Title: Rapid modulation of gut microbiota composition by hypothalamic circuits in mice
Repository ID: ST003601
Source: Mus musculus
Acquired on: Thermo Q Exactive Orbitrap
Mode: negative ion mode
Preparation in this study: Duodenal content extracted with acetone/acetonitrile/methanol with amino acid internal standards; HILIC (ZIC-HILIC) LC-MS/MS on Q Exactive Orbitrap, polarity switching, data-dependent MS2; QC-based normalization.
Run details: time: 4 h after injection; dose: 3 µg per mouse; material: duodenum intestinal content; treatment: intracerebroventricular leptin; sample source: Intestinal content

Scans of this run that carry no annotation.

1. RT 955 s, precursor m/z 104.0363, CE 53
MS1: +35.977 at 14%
Mass | RA
--- | ---
72.0095 | 51
74.0251 | 100
102.1413 | 29
104.0364 | 36

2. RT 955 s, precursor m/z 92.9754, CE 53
Mass | RA
--- | ---
61.9845 | 75
65.0144 | 100
67.9525 | 72

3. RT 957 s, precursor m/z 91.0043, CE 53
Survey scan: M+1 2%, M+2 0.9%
Mass | RA
--- | ---
51.2450 | 83
55.1278 | 83
55.7072 | 81
62.6145 | 96
70.5469 | 100
82.8318 | 99

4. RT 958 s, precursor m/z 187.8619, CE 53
Mass | RA
--- | ---
61.9883 | 100
74.9302 | 5
91.9894 | 7
141.8694 | 51
159.8801 | 35

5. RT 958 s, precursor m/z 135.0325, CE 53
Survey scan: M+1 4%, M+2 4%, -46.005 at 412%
Mass | RA
--- | ---
65.0146 | 54
66.0097 | 14
89.0251 | 11
91.9936 | 8
92.0263 | 100
112.8520 | 6
135.0327 | 72

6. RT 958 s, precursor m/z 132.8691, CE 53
Mass | RA
--- | ---
50.0358 | 12
68.9959 | 78
71.0141 | 46
112.9866 | 25
115.0051 | 61
119.0949 | 17
132.8694 | 100

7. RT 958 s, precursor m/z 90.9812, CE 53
Mass | RA
--- | ---
63.0230 | 100
71.2788 | 80
89.3178 | 95

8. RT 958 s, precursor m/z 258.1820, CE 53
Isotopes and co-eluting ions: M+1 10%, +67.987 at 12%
Mass | RA
--- | ---
74.4617 | 46
86.7125 | 51
94.6978 | 49
173.5154 | 53
214.1942 | 86
248.7517 | 62
258.1816 | 100

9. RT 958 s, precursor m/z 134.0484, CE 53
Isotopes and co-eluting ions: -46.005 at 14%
Mass | RA
--- | ---
51.8661 | 13
57.5248 | 14
65.3489 | 15
77.3157 | 17
80.6289 | 18
107.0375 | 28
116.0690 | 20
134.0485 | 100

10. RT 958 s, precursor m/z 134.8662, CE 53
Mass | RA
--- | ---
62.0852 | 6
65.0145 | 53
66.0101 | 14
66.9912 | 6
89.0253 | 16
92.0263 | 100
104.0357 | 7
109.8832 | 7
131.9573 | 7
134.8666 | 44

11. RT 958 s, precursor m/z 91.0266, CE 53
Mass | RA
--- | ---
52.7734 | 77
66.8761 | 85
71.5847 | 80
82.7809 | 83
85.3397 | 73
87.6157 | 100
89.3457 | 84

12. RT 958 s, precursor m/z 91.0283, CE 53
Mass | RA
--- | ---
54.3765 | 100
54.6033 | 85
66.5282 | 84
74.6786 | 88
87.3410 | 86

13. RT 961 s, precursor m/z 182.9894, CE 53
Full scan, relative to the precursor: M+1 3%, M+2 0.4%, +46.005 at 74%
Mass | RA
--- | ---
68.9958 | 100
112.9871 | 27

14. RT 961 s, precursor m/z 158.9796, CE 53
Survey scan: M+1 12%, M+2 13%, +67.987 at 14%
Mass | RA
--- | ---
50.4180 | 7
61.1362 | 8
70.8646 | 7
91.9911 | 17
98.8130 | 9
99.5893 | 12
102.9898 | 100
130.9850 | 55

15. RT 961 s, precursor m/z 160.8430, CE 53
Mass | RA
--- | ---
50.6512 | 14
56.2418 | 16
57.1789 | 15
81.1061 | 15
96.6495 | 16
103.8084 | 17
104.9877 | 30
111.6759 | 15
160.8437 | 100

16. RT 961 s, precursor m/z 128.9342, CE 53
Mass | RA
--- | ---
54.6954 | 12
55.5416 | 12
60.3430 | 12
60.6546 | 12
84.9437 | 100
86.7205 | 21
88.0445 | 15
109.9425 | 17

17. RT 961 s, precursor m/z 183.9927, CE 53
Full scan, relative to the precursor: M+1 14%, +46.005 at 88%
Mass | RA
--- | ---
60.0779 | 6
68.9959 | 100
69.9992 | 40
91.9916 | 12
112.9869 | 8
113.9902 | 18

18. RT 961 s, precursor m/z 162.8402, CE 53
Mass | RA
--- | ---
50.9649 | 17
61.9882 | 24
70.0934 | 20
91.9918 | 41
108.8958 | 23
162.8407 | 100

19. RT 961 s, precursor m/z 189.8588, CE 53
Mass | RA
--- | ---
61.9884 | 100
80.9892 | 19
91.9887 | 19
143.8667 | 59
161.8772 | 43
176.7866 | 17
182.0293 | 15
184.1782 | 15

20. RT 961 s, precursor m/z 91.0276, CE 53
Mass | RA
--- | ---
59.9052 | 82
74.7484 | 100
80.6591 | 100
87.4706 | 88

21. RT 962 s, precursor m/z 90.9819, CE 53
Mass | RA
--- | ---
57.5104 | 79
72.1543 | 100
88.2680 | 91

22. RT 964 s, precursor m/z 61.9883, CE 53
Mass | RA
--- | ---
61.9883 | 100

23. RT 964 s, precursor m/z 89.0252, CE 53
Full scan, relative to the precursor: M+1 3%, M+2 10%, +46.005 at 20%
Mass | RA
--- | ---
55.7262 | 2
57.7551 | 2
66.8676 | 2
71.0139 | 4
79.1621 | 2
83.8305 | 2
89.0251 | 100

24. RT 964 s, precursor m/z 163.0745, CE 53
Mass | RA
--- | ---
61.9883 | 17
72.0345 | 31
75.0133 | 18
87.0542 | 21
91.9918 | 27
100.0576 | 100
111.8835 | 10
118.0819 | 20
145.0510 | 26
163.0749 | 81

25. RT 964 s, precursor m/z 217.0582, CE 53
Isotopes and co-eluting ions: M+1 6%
Mass | RA
--- | ---
56.8710 | 2
60.2179 | 1
61.9883 | 100
62.6885 | 2
66.6001 | 2
91.9899 | 4
110.4721 | 2
195.1227 | 2

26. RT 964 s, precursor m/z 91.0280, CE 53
Mass | RA
--- | ---
52.7964 | 74
55.7717 | 62
60.7619 | 61
67.3544 | 73
77.3854 | 65
86.7219 | 100

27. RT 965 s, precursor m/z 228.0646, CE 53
Mass | RA
--- | ---
61.0339 | 15
71.9568 | 14
78.9594 | 100
164.9261 | 18

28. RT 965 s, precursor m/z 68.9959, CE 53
Mass | RA
--- | ---
57.8493 | 78
59.3030 | 100
60.3414 | 89
63.1707 | 90
63.8533 | 99

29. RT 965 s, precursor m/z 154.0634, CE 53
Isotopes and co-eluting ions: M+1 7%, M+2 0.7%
Mass | RA
--- | ---
65.9285 | 29
93.0470 | 52
94.0502 | 100
138.0409 | 46

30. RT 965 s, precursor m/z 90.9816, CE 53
Mass | RA
--- | ---
51.4078 | 86
54.1266 | 94
73.2204 | 97
75.3671 | 100

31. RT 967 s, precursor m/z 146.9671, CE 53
Mass | RA
--- | ---
61.9883 | 100
77.0790 | 2
91.9926 | 5
128.9179 | 2

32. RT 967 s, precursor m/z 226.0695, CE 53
Mass | RA
--- | ---
61.9883 | 100
91.9903 | 4
124.9676 | 3
148.0022 | 3

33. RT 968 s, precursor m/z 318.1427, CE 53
Mass | RA
--- | ---
91.9898 | 64
93.0470 | 100
100.0577 | 64
115.9518 | 41
154.0628 | 54
163.0745 | 60

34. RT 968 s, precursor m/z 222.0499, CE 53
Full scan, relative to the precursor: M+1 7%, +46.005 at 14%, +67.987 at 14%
Mass | RA
--- | ---
60.0497 | 17
67.0302 | 22
80.0383 | 30
81.0465 | 35
93.0469 | 84
154.0635 | 100

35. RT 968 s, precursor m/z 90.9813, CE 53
Mass | RA
--- | ---
54.5882 | 87
62.6298 | 85
87.5764 | 100

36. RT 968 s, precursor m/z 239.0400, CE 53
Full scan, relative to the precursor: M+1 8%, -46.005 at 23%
Mass | RA
--- | ---
51.9672 | 11
61.9883 | 100
66.0350 | 13
73.0609 | 13
85.0231 | 14
91.9911 | 31
93.0465 | 42
97.0572 | 14
106.0150 | 17
154.0635 | 40
218.7653 | 14

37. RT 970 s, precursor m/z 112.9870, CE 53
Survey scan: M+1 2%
Mass | RA
--- | ---
68.9958 | 100
79.4391 | 1
91.9926 | 2
112.9871 | 4

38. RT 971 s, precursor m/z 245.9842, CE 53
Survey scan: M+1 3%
Mass | RA
--- | ---
55.6715 | 1
61.9883 | 100
63.5117 | 1
68.9957 | 2
80.6835 | 1
159.4483 | 1
209.7624 | 1

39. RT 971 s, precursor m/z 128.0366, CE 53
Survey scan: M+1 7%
Mass | RA
--- | ---
53.8861 | 8
55.8730 | 7
56.2948 | 8
58.6626 | 9
63.7020 | 8
70.1467 | 8
70.3826 | 10
71.7597 | 8
75.3386 | 8
86.6987 | 9
91.9906 | 10
105.2585 | 9
113.6738 | 10
116.7437 | 9
128.0369 | 100

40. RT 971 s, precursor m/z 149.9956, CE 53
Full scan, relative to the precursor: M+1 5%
Mass | RA
--- | ---
74.7518 | 37
91.9909 | 100
93.3514 | 35
99.4171 | 37
122.9944 | 49
149.9952 | 57

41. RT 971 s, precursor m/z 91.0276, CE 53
Mass | RA
--- | ---
76.9532 | 85
79.9690 | 100

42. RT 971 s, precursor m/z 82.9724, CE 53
Mass | RA
--- | ---
61.2086 | 82
62.9575 | 71
67.8070 | 78
69.7213 | 79
71.6876 | 76
73.7167 | 82
74.1717 | 73
78.9954 | 100

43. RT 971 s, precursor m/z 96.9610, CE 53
Mass | RA
--- | ---
78.9594 | 25
79.9578 | 33
82.9442 | 4
96.9612 | 100

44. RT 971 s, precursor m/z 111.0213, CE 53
Mass | RA
--- | ---
51.0422 | 31
59.9096 | 30
78.9595 | 61
108.1105 | 33
111.0216 | 100

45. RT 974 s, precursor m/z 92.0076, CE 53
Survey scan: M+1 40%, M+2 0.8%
Mass | RA
--- | ---
58.9135 | 83
75.3961 | 100
76.6965 | 97

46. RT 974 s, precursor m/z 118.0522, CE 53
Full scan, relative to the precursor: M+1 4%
Mass | RA
--- | ---
72.0094 | 22
74.0250 | 100
91.9912 | 45
118.0520 | 27

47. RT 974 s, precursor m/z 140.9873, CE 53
Mass | RA
--- | ---
65.2799 | 76
72.8313 | 91
79.1250 | 87
110.2093 | 93
131.2719 | 100

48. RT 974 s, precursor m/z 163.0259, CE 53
Mass | RA
--- | ---
54.0500 | 4
61.9883 | 5
71.0457 | 13
72.0343 | 31
75.0132 | 11
86.0460 | 28
87.0540 | 26
91.9918 | 5
100.0578 | 100
116.0661 | 8
118.0818 | 14
130.1205 | 5
145.0516 | 30
145.0626 | 6

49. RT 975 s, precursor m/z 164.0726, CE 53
Mass | RA
--- | ---
52.9420 | 82
63.9369 | 89
81.9196 | 94
88.8715 | 97
138.0060 | 100

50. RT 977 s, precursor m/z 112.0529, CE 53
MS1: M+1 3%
Mass | RA
--- | ---
74.9548 | 2
77.2352 | 2
112.0531 | 100

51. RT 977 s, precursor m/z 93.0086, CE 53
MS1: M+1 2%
Mass | RA
--- | ---
57.1426 | 70
65.0147 | 100
70.9931 | 68
72.8400 | 81

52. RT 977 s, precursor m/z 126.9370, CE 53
Mass | RA
--- | ---
57.2699 | 6
65.0621 | 7
67.6560 | 7
72.6286 | 7
76.6308 | 7
82.9466 | 100
92.3828 | 7
96.8160 | 10

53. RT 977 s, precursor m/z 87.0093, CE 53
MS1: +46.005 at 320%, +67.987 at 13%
Mass | RA
--- | ---
51.6877 | 62
79.0596 | 66
87.0094 | 100

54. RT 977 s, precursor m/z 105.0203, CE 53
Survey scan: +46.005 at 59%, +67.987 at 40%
Mass | RA
--- | ---
57.0096 | 6
58.2816 | 8
59.0137 | 100
64.2991 | 8
90.1976 | 7
91.9892 | 9

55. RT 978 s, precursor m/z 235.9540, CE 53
Mass | RA
--- | ---
57.6034 | 3
61.9884 | 100
110.0317 | 4
118.7130 | 5
133.0690 | 5
134.7380 | 5
137.6498 | 4

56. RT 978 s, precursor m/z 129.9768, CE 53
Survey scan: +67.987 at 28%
Mass | RA
--- | ---
55.4799 | 6
61.9884 | 100
65.1474 | 7
68.2140 | 6
68.4975 | 6
73.1228 | 6
73.6207 | 6
79.2286 | 6

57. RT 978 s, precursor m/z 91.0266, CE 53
Mass | RA
--- | ---
57.7245 | 90
66.7146 | 97
76.2398 | 86
79.9040 | 100
80.0336 | 100
89.5116 | 83

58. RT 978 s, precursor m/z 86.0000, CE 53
Mass | RA
--- | ---
57.6844 | 20
58.0575 | 25
67.5901 | 25
68.6615 | 21
73.1648 | 22
73.8587 | 23
82.2539 | 21
86.0002 | 100

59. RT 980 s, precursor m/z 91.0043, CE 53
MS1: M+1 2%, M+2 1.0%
Mass | RA
--- | ---
50.4395 | 88
55.1384 | 100
56.5043 | 84

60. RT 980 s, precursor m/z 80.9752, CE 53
Mass | RA
--- | ---
69.4606 | 100
75.1416 | 90

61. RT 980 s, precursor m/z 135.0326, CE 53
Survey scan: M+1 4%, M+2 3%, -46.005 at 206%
Mass | RA
--- | ---
53.0049 | 5
58.9699 | 6
65.0145 | 39
66.0099 | 11
82.0853 | 6
89.0250 | 20
92.0261 | 100
129.9268 | 7
135.0325 | 64

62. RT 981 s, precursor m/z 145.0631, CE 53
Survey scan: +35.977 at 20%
Mass | RA
--- | ---
57.7944 | 67
63.1808 | 56
80.9960 | 66
89.7273 | 63
91.9923 | 61
145.0631 | 100

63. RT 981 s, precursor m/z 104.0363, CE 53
Mass | RA
--- | ---
52.3285 | 31
66.6529 | 33
66.7050 | 31
67.2046 | 31
74.0250 | 100
104.0363 | 41
